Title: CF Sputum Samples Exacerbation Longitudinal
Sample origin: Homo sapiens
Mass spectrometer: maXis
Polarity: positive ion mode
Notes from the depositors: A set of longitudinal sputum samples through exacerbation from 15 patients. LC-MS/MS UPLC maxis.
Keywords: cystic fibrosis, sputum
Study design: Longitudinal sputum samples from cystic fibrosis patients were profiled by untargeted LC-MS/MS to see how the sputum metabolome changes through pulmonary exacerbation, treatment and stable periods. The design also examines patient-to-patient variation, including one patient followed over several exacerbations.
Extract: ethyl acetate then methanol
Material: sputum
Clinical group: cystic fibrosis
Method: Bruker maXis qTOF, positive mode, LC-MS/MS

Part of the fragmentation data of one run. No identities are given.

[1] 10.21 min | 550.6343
strong (>30%): 550.6323
medium (5-30%): 129.9858 308.9156 142.9624 298.9135 385.1233 226.9607 208.9538 378.9307 142.9885

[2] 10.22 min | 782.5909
strong (>30%): 184.0748
medium (5-30%): 164.0104 466.8646 336.9258 641.5886 200.9594 534.8541 488.8415 226.9496 602.8873

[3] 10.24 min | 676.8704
strong (>30%): 200.9536 336.9294 158.9632 226.9581
medium (5-30%): 270.9821 202.9646 129.9939 172.1118 543.5009 90.9799

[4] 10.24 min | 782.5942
strong (>30%): 184.0757 337.2778
medium (5-30%): 226.9553 780.6053 361.2789 534.8669 117.0833 723.4949 446.9027 484.2761

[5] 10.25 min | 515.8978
strong (>30%): 158.9646 226.9498 215.1526 107.9676 120.9916 366.9210 243.9649 513.5810 381.2997 336.9294

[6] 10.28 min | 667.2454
strong (>30%): 226.9554 412.9233 465.2405 294.9355 306.2908 158.9734 200.9481 623.4216
medium (5-30%): 404.9028 401.9448

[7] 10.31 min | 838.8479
strong (>30%): 362.9287 430.9176 498.9085 226.9533 768.5969 709.5173 265.9628 227.9560 704.4581 566.9091

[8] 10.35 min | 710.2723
strong (>30%): 667.2447 669.2397 668.2505
medium (5-30%): 226.9548 710.2817 670.2521 174.9563 254.1467 708.2659 383.0912

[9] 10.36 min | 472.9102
strong (>30%): 129.9852 200.9560 406.3417 301.1438 254.9119 407.1445 312.8832 177.0871 135.0033 229.0131

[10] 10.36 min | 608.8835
strong (>30%): 200.9569 135.0021 150.1268 226.9465 283.3221 336.9324 265.9712
medium (5-30%): 282.3188 520.5984 300.9850

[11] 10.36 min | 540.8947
strong (>30%): 200.9559 135.0056
medium (5-30%): 132.9890 160.9745 226.9577 148.0007 493.5389 129.9872 158.9659 272.9801

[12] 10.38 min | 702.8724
strong (>30%): 226.9549 362.9283
medium (5-30%): 184.0748 338.2824 337.2749 294.9372 635.4595 158.9606 135.0048 430.9247

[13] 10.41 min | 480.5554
strong (>30%): 480.5545
medium (5-30%): 232.9360 195.0979 210.8885 158.9644 228.2698 270.9846 478.7866 193.0849 243.2877

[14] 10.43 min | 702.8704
strong (>30%): 226.9534 362.9315
medium (5-30%): 184.0740 337.2810 227.9572 158.9671 294.9406 430.9193 536.8403 279.2733

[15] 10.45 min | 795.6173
strong (>30%): 184.0759 735.5371 733.5037 666.4872
medium (5-30%): 792.6006 795.6099 465.3264 737.5588 659.5436 158.9718

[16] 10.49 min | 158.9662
strong (>30%): 146.0851 118.0673 145.0856
medium (5-30%): 104.0516

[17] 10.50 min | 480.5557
strong (>30%): 480.5564
medium (5-30%): 300.8814 162.9425 164.9428 382.2425 210.1205 235.1281 477.3347 140.1494 250.9398

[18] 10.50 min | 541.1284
strong (>30%): 200.9550 135.0061 158.9655 132.9890
medium (5-30%): 526.1410 270.7487 250.8893 336.9221 165.0987 197.0793

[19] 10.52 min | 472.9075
strong (>30%): 135.0036 200.9522 91.0046 129.9884 471.3391 230.9386 425.2556 132.9913 270.9616 233.1852

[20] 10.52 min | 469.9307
strong (>30%): 129.9891 209.0804 151.1576 197.9788 121.0923 265.9743 172.1199 209.1408 132.9867 222.9134

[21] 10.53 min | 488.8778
strong (>30%): 226.9528 216.9270 135.0025 158.9740 333.1918 200.9548 240.9157 308.9471 348.9027 423.1610

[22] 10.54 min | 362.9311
strong (>30%): 158.9687 226.9566 90.9811 230.0654 158.9960
medium (5-30%): 282.8801 358.7895 259.2131 361.2326 165.1601

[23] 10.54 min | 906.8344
strong (>30%): 430.9184 226.9554 362.9294 768.5833 498.9158
medium (5-30%): 242.9401 566.9049 769.6002 634.8849 500.9367

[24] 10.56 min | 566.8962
strong (>30%): 226.9532 158.9659
medium (5-30%): 160.9720 227.9565 475.4176 137.1312 171.9891 161.0250 390.8554 565.3462

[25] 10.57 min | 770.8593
strong (>30%): 226.9554 362.9285 430.9206 184.0742 768.5917 294.9425
medium (5-30%): 709.5182 563.5456 158.9659 710.5273

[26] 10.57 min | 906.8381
strong (>30%): 498.9036 430.9216 362.9309 226.9534 768.6093 634.8908 566.8914
medium (5-30%): 431.9288 706.8315 200.9537

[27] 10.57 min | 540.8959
strong (>30%): 200.9539 135.0043 311.3128 265.1067 266.9732
medium (5-30%): 295.1338 380.8625 478.3991 135.0464 148.0734

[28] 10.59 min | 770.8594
strong (>30%): 226.9535 362.9308 430.9170 768.5894 184.0757 294.9381
medium (5-30%): 709.5295 563.5540 499.9038 710.5341

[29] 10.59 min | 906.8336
strong (>30%): 362.9316 430.9187 498.9089 566.9032 158.9633 226.9555 773.7695
medium (5-30%): 319.1641 353.1909 270.9813

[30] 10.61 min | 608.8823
strong (>30%): 200.9541 336.9262 197.9744
medium (5-30%): 226.9537 270.9820 607.3080 202.9986 265.9683 395.2340 193.0877

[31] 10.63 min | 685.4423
strong (>30%): 685.4459
medium (5-30%): 218.1110 195.0728 431.3305 124.0514 158.9678 338.1617 249.1931 534.8547 530.8350

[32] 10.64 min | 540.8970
strong (>30%): 200.9550
medium (5-30%): 135.0046 129.9963 538.4000 369.2310 209.0775 211.1054 464.2323 237.1097 271.0009

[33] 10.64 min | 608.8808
strong (>30%): 200.9562 282.3199 226.9543
medium (5-30%): 336.9312 270.9787 257.1314 283.3214 227.9602 272.9209 307.1273

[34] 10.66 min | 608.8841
strong (>30%): 200.9535 282.3182
medium (5-30%): 270.9837 265.9670 336.9300 541.2993 283.3248 139.0466 520.5943 311.2847

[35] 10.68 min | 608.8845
strong (>30%): 200.9533 282.3163 226.9540
medium (5-30%): 270.9814 158.9644 202.9930 404.9068 409.0461 251.1353 268.9507

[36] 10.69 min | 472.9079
strong (>30%): 200.9550 129.9883 270.9780 471.3068 266.9720
medium (5-30%): 198.9949 373.3303 130.9679 158.9644 324.1826

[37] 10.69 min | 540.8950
strong (>30%): 200.9546 135.0044
medium (5-30%): 128.9555 538.6678 197.9800 158.9674 226.9477 193.0794 129.9904 288.0888

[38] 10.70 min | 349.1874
strong (>30%): 349.1860
medium (5-30%): 291.1607 292.2280 161.1109 240.2043

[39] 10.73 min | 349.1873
strong (>30%): 349.1884
medium (5-30%): 214.9950 219.1351 305.1564 211.0967 347.2542 284.8920 321.2367 332.1573

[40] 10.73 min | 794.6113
strong (>30%): 184.0735 735.5532 226.9531
medium (5-30%): 629.0643 679.2485 736.5428 164.0086 733.5580 794.6041 383.2821

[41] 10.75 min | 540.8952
strong (>30%): 200.9555 135.0049 129.9891 226.9542
medium (5-30%): 270.9798 153.0130 408.8972 430.1988 158.9703 197.9797

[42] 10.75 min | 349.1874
strong (>30%): 349.1859 336.1591
medium (5-30%): 347.2542 265.0581 124.9997 226.0562 164.9888 216.0409 318.1303 220.9891

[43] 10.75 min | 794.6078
strong (>30%): 184.0738 794.6106 733.5312 792.6221 742.5762 459.2630 735.5349 438.9609 736.5726 265.0645

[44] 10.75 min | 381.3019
strong (>30%): 107.9678 104.9895 334.3153 337.2802
medium (5-30%): 323.2087 364.1434

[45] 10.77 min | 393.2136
strong (>30%): 393.2178 149.0218 261.1456 305.2468 373.2303
medium (5-30%): 193.0905 391.2331 335.1855

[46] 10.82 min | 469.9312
strong (>30%): 129.9890 197.9884 150.1372 467.3076 255.2838 349.1965 172.1144
medium (5-30%): 116.0540 265.9654 336.0424

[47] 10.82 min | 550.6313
strong (>30%): 516.2771 519.3430 226.9595 196.0692 368.9022 206.0668 260.9431 287.0190 150.1292 251.1258

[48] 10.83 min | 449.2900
strong (>30%): 158.9679 242.9339 175.9541 245.1008 226.9501 364.2079 389.1880 281.1623 447.2990 193.1237

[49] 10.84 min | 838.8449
strong (>30%): 430.9181 768.6003 226.9531 362.9301 769.6041 567.8901
medium (5-30%): 431.9275 294.9529 566.8965 158.9683

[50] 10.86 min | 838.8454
strong (>30%): 430.9190 362.9312 226.9539
medium (5-30%): 498.9131 566.8938 768.6018 710.5262 294.9380 265.9563 835.6039

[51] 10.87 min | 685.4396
strong (>30%): 685.4415 158.9710 510.3209 191.1072 226.9540 537.5137 352.8842
medium (5-30%): 132.9890 179.0683 129.9904

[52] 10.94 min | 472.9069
strong (>30%): 200.9543 135.0053
medium (5-30%): 270.9872 226.9534 202.9930 339.1582 145.9571 265.9731 336.9247 129.9858

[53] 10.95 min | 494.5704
strong (>30%): 494.5716
medium (5-30%): 209.0947 240.0546 363.1870 341.2355 242.2892 398.8625 135.0071 223.1363 357.1514

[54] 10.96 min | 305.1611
strong (>30%): 212.2449 91.0550 129.9949
medium (5-30%): 278.1603

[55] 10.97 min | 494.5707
strong (>30%): 494.5708
medium (5-30%): 226.9551 358.1639
weak (<5%): 254.2482 238.9305 150.1244 133.0670 423.9679 181.0820 158.9599

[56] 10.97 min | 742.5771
strong (>30%): 226.9551 184.0754 683.5141 265.9675 336.9346 135.0048 200.9560 742.5736 158.9670 401.9406

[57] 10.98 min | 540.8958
strong (>30%): 264.2699 200.9571 265.2728 252.2690
medium (5-30%): 226.9571 502.5059 538.5825 282.2861 492.5579 268.0180

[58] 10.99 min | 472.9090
strong (>30%): 135.0043 129.9894 200.9563 205.0853 291.1743 266.9667 471.3461 158.9660 263.1208 132.9890

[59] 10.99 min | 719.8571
strong (>30%): 184.0746 226.9565
medium (5-30%): 362.9309 200.9536 242.9212 239.9639 216.9311 556.8795 228.9650 242.9588

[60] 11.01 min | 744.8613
strong (>30%): 184.0755 200.9532 336.9335 226.9539
medium (5-30%): 683.5011 185.0798 270.9821 685.4990 265.9639 537.5318

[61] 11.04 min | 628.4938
strong (>30%): 560.5046 226.9545 561.5087 561.4469 218.9142
medium (5-30%): 362.9405 156.1331 150.9790 422.8826 425.1365

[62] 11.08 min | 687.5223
strong (>30%): 619.5350 620.5363 685.4344
medium (5-30%): 161.0932 150.1244 560.4969 685.5547 214.9629 458.9134 684.4400

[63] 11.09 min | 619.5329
strong (>30%): 619.5355
medium (5-30%): 158.9647 617.1297 338.9453 394.8978 617.4754 407.2690 413.2712 616.1309 280.9087

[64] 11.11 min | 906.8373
strong (>30%): 226.9545 498.9112 430.9211 362.9330 768.5884 634.8752
medium (5-30%): 566.8912 769.6105 294.9435 270.9792

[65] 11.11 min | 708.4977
strong (>30%): 639.5047 640.5063 641.5139 226.9579 244.9824
medium (5-30%): 158.9666 705.8160 135.0035 431.9507 117.0940

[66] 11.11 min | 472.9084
strong (>30%): 200.9530 135.0013 270.9853
medium (5-30%): 158.9665 226.9539 223.1392 181.0766 223.1006 471.3423 268.9604

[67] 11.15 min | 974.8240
strong (>30%): 430.9199 498.9108 634.8796 567.8820 226.9547 566.8898 362.9348 768.5943 702.8715
medium (5-30%): 629.6155

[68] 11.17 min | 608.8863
strong (>30%): 200.9540 158.9678 226.9544 265.9660
medium (5-30%): 282.3175 336.9361 270.9808 268.9376 129.9892 538.5986

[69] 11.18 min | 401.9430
strong (>30%): 129.9889 355.2397 304.9374 137.1149 283.2670 362.9178 229.1065
medium (5-30%): 400.2071 380.9091 150.1244

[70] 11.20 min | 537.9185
strong (>30%): 200.9529 129.9893
medium (5-30%): 132.9867 535.3566 535.3197 320.9158 197.9729 502.3497 158.9673 297.0995

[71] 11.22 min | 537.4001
strong (>30%): 537.4031 158.9658 200.9581 226.9561 221.9784 264.2939 246.0801 335.1965 132.9856 140.9611

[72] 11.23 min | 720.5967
strong (>30%): 184.0753 226.9502
medium (5-30%): 448.9553 720.5978 225.1116 583.8721 158.9630 627.3683 652.0519 316.0359

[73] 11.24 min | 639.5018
strong (>30%): 639.5027
medium (5-30%): 282.3181 359.2538 232.8965 226.9557 337.2723 411.1903 637.5450 244.9855 305.2364

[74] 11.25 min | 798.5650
strong (>30%): 136.1138
medium (5-30%): 137.1160 184.0726 736.5628
weak (<5%): 146.9808 134.0998 685.4383 498.9210 362.9405 686.4460

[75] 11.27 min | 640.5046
strong (>30%): 640.5057 216.9282 361.2856 359.2586 226.9528 242.9277 150.1273 607.2197 617.0378 575.5370

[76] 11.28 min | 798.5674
strong (>30%): 136.1142
medium (5-30%): 184.0743 137.1163 226.9531 158.9635 195.0047 185.0781 736.5356 146.9856 362.9362

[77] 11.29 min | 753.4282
strong (>30%): 685.4417 226.9546 686.4405 750.8022 687.4525 619.5280 242.9246 629.5486 158.9653 710.5234

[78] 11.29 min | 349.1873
strong (>30%): 349.1865 129.9900 205.1280
medium (5-30%): 295.1782 145.9619 335.1491 347.1985 347.3432

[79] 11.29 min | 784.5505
strong (>30%): 122.0993 184.0771 378.9107 226.9552 123.1009 200.9548 124.0881 242.9246
medium (5-30%): 447.8986 183.0396

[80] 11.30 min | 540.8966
strong (>30%): 200.9536 135.0058 158.9640
medium (5-30%): 226.9555 270.9804 473.2363 298.9169 269.0877 132.9867 282.3214

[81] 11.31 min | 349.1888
strong (>30%): 349.1874
weak (<5%): 346.7315

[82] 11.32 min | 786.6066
strong (>30%): 184.0752
medium (5-30%): 226.9534 534.8616 378.9174 294.9446 448.9465 786.6091 629.8182 784.5966 301.1458

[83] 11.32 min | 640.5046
strong (>30%): 226.9593 123.0471 200.9509 265.9631 360.8960 371.2146 281.9470 625.1122 129.9904 336.9477

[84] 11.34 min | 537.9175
strong (>30%): 200.9529 158.9702 226.9533 129.9903 277.1754
medium (5-30%): 312.3214 352.9029 536.2687 197.9810 266.9699

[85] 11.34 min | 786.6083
strong (>30%): 184.0756 226.9548
medium (5-30%): 362.9283 446.9196 786.6093 375.9420 378.9270 107.0736 432.9357 158.9641

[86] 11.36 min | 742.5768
strong (>30%): 184.0766 742.5788 226.9546 200.9545 336.9304 265.9659 683.5105 158.9650 404.9209 684.5121

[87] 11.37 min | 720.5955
strong (>30%): 226.9563 720.5944 242.9308 243.9450
medium (5-30%): 184.0771 362.9317 430.9159 379.9326 386.9768 339.2898

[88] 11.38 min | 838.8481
strong (>30%): 430.9214 226.9549 362.9326 498.9062 768.6032
medium (5-30%): 158.9676 294.9436 769.6079 566.8981 205.0938

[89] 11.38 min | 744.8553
strong (>30%): 226.9539 404.9153 474.9463 742.5711 200.9518 469.9586 336.9281 472.9086 362.9274 683.4918

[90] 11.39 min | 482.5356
strong (>30%): 482.5373 464.5254
medium (5-30%): 293.1473 309.1675 206.9849 226.9517 197.0849 209.0804 313.0921 282.3192

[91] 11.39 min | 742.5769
strong (>30%): 336.9331 200.9529 184.0740 226.9528 404.9174 683.5029 270.9793
medium (5-30%): 265.9659 539.5412 742.5755

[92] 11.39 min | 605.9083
strong (>30%): 200.9533 336.9312 226.9538 265.9689
medium (5-30%): 282.3178 158.9659 203.0639 442.9226 464.9101 366.8600

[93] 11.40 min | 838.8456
strong (>30%): 430.9180 362.9300 226.9534 498.9069 158.9666
medium (5-30%): 294.9421 200.9509 364.9330 567.8854 566.8890

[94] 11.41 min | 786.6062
strong (>30%): 184.0764 226.9528 378.9232
medium (5-30%): 362.9291 447.9178 146.9808 122.0974 244.9326 243.9504 268.9702

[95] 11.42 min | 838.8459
strong (>30%): 226.9548 430.9194 362.9310 294.9413 498.9129
medium (5-30%): 769.5953 768.6033 158.9668 770.6150 431.9259

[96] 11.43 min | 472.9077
strong (>30%): 200.9541 129.9898 135.0056
medium (5-30%): 149.0631 211.0938 312.8809 171.0040 337.1816 227.0927 226.9534

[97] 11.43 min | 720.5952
strong (>30%): 226.9533 184.0754 158.9655 446.9097 362.9313 720.5966 447.9134 265.9608 430.9200
medium (5-30%): 361.2742

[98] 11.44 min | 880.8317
strong (>30%): 226.9552 474.9394 540.8946 430.9141 401.9438 200.9585 608.8677 227.9723 336.9272 742.5873

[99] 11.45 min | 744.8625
strong (>30%): 184.0755 336.9288 226.9539 683.5047 200.9518 684.5086
medium (5-30%): 404.9194 158.9656 294.9438 265.9627

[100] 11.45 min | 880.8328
strong (>30%): 226.9539 608.8838 540.9087 537.9245 878.5818 809.5905 741.9262 605.9122 271.0009 470.1427
